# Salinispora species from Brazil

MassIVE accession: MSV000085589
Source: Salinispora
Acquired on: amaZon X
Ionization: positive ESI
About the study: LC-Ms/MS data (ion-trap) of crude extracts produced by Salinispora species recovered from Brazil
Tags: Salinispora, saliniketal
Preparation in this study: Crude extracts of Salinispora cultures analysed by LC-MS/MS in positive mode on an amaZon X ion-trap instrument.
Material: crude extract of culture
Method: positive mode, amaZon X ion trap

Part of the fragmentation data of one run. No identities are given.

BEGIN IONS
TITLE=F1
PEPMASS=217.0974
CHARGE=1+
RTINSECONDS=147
203.709 999
END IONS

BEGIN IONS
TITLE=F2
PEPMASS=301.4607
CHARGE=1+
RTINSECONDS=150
213.148 328
215.114 133
245.122 999
246.051 175
261.054 897
279.116 139
280.960 289
285.083 603
285.237 264
287.038 451
292.024 223
END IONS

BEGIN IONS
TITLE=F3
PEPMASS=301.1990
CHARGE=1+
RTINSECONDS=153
200.026 371
204.929 241
245.032 999
246.021 80
255.085 293
276.930 447
283.211 578
286.952 568
299.147 198
END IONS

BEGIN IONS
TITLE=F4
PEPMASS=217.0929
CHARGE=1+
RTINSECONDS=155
205.086 999
208.022 125
END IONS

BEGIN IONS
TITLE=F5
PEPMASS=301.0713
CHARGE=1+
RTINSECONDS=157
215.181 423
229.961 366
245.007 977
261.959 241
263.086 380
264.872 999
282.081 710
283.268 811
284.961 139
285.336 921
285.836 349
286.120 375
286.804 122
END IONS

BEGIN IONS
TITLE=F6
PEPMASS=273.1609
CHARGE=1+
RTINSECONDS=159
211.054 592
226.086 952
254.190 999
END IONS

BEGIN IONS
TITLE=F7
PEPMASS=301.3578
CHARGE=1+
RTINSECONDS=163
206.867 175
223.123 579
239.242 579
244.991 999
264.994 89
272.772 39
281.069 500
282.905 39
283.203 267
286.304 75
286.772 46
287.073 187
288.927 38
END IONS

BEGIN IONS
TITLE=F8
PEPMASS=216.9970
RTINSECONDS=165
203.895 999
END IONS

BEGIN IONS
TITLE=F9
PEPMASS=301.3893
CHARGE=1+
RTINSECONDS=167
231.086 519
244.966 701
249.991 272
255.030 797
264.867 474
278.840 901
280.179 196
281.273 286
282.086 808
282.994 993
284.047 262
284.171 128
285.351 256
285.867 211
286.122 194
287.143 240
287.898 999
289.954 49
291.211 379
292.179 254
292.899 731
297.117 290
297.992 712
299.017 36
END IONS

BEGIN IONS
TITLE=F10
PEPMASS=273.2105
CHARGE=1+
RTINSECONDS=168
249.772 454
252.981 517
256.961 753
257.804 135
258.710 470
262.059 999
263.836 539
271.023 600
END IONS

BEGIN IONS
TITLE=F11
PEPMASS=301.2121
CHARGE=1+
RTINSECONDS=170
203.929 152
243.928 158
246.085 360
260.930 266
277.183 137
278.073 134
278.337 291
279.850 209
280.105 295
281.058 218
281.858 999
282.104 172
283.040 360
285.128 351
285.350 150
285.959 650
286.174 142
286.965 847
287.992 198
288.942 797
290.336 629
298.146 375
299.086 629
END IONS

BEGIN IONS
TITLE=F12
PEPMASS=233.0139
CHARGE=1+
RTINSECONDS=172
214.899 500
217.142 23
217.944 302
218.999 999
220.021 41
224.054 202
END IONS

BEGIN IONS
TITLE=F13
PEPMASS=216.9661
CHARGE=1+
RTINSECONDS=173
201.929 395
202.966 626
205.085 365
214.242 999
END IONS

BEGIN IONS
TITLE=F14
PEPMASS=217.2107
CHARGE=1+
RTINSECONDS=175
214.900 999
END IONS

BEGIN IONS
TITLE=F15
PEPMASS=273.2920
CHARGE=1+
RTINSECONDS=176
206.992 999
212.211 553
254.898 97
255.179 771
256.992 397
258.210 488
259.043 214
259.991 194
262.736 39
END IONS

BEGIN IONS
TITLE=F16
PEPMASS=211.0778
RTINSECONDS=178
207.273 999
END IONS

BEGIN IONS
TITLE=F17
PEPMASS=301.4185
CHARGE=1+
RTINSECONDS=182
205.210 171
208.867 596
245.068 999
255.008 226
264.992 602
277.770 30
279.023 496
284.960 130
285.304 378
286.992 352
288.895 144
291.991 246
END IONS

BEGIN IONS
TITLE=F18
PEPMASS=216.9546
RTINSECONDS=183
202.792 58
214.837 999
END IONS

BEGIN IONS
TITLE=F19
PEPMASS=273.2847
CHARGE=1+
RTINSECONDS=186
214.208 292
254.273 821
261.024 854
271.086 999
END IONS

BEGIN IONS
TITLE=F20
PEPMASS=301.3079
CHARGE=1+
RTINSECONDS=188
232.903 415
245.041 999
END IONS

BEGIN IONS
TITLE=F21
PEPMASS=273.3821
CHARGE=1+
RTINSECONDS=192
249.990 43
255.242 999
257.054 138
259.023 219
END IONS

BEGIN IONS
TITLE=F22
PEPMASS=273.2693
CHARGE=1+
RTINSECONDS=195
249.832 225
252.773 186
254.152 718
259.899 999
END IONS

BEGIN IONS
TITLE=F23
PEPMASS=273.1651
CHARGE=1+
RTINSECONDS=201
213.991 103
217.147 268
254.089 999
260.867 491
END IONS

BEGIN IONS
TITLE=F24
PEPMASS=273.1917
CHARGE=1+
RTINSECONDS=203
221.867 999
253.086 511
254.047 422
258.803 401
259.060 330
END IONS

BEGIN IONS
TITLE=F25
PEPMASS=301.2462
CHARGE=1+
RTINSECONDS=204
212.898 300
216.834 234
227.146 211
232.836 783
239.115 297
244.994 999
254.989 181
264.209 405
284.180 346
285.117 990
286.943 546
288.023 401
299.147 194
END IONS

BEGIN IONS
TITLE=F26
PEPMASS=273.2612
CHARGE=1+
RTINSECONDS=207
221.762 999
254.268 40
256.086 70
END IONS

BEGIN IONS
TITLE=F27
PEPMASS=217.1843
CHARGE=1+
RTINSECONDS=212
217.117 999
END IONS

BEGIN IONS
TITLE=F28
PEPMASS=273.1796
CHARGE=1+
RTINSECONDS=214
211.048 76
213.054 999
230.866 393
252.198 28
254.179 258
256.086 444
257.243 412
258.242 399
259.905 657
262.023 400
END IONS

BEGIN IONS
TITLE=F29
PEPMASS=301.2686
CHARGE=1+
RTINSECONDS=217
206.992 118
222.239 95
227.117 530
237.054 429
245.003 999
255.271 125
256.992 328
262.898 354
264.928 268
270.053 63
280.085 344
282.215 623
283.041 403
283.146 77
285.079 565
285.288 152
286.898 245
289.930 388
END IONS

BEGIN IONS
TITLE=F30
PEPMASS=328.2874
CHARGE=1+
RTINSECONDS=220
203.058 452
204.084 130
217.055 84
225.148 52
243.053 33
248.898 82
262.026 215
264.032 221
265.305 206
267.242 37
282.148 44
283.242 54
285.148 47
292.008 76
295.117 48
299.304 75
299.867 47
300.180 59
306.193 53
308.366 28
309.142 47
310.027 999
311.022 328
312.085 37
313.983 36
315.930 47
326.024 86
END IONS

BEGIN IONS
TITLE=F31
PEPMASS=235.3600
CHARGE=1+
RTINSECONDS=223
221.054 999
224.927 116
231.898 274
END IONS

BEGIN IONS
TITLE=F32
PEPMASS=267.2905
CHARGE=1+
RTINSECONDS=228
209.054 40
230.836 142
231.150 36
237.110 999
238.051 27
239.111 590
240.086 103
248.960 46
END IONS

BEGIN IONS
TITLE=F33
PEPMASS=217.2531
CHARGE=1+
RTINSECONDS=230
217.053 999
END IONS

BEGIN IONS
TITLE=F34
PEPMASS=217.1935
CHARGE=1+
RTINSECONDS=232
205.086 999
END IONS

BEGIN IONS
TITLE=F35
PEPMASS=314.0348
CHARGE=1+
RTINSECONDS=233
208.867 49
211.117 76
211.804 62
216.117 131
219.898 44
220.971 999
222.903 56
236.903 58
238.944 85
249.073 920
249.216 110
257.023 49
267.053 161
275.055 161
277.148 92
285.179 43
293.023 121
294.934 109
295.078 44
296.029 913
296.231 87
296.341 37
302.273 129
END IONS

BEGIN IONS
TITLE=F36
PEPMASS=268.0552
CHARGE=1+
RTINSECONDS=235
204.147 161
219.929 103
222.990 79
230.112 32
237.049 999
239.117 192
248.179 138
249.136 241
251.128 684
END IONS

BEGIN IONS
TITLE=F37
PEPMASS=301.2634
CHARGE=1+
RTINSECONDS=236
229.117 457
242.895 69
245.045 647
254.992 689
268.054 96
273.022 293
283.113 999
284.116 612
287.960 138
291.017 40
END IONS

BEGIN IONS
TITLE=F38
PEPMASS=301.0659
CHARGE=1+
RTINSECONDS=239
207.054 516
226.992 423
230.033 999
238.055 523
245.084 109
255.210 171
274.023 500
282.142 951
282.268 376
284.964 666
285.169 245
END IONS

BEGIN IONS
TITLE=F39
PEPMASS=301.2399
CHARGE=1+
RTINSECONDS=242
237.054 708
242.960 378
244.911 555
245.122 999
258.078 672
259.167 26
282.318 368
285.274 410
290.022 147
END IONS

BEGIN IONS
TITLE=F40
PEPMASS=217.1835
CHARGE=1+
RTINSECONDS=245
207.398 999
END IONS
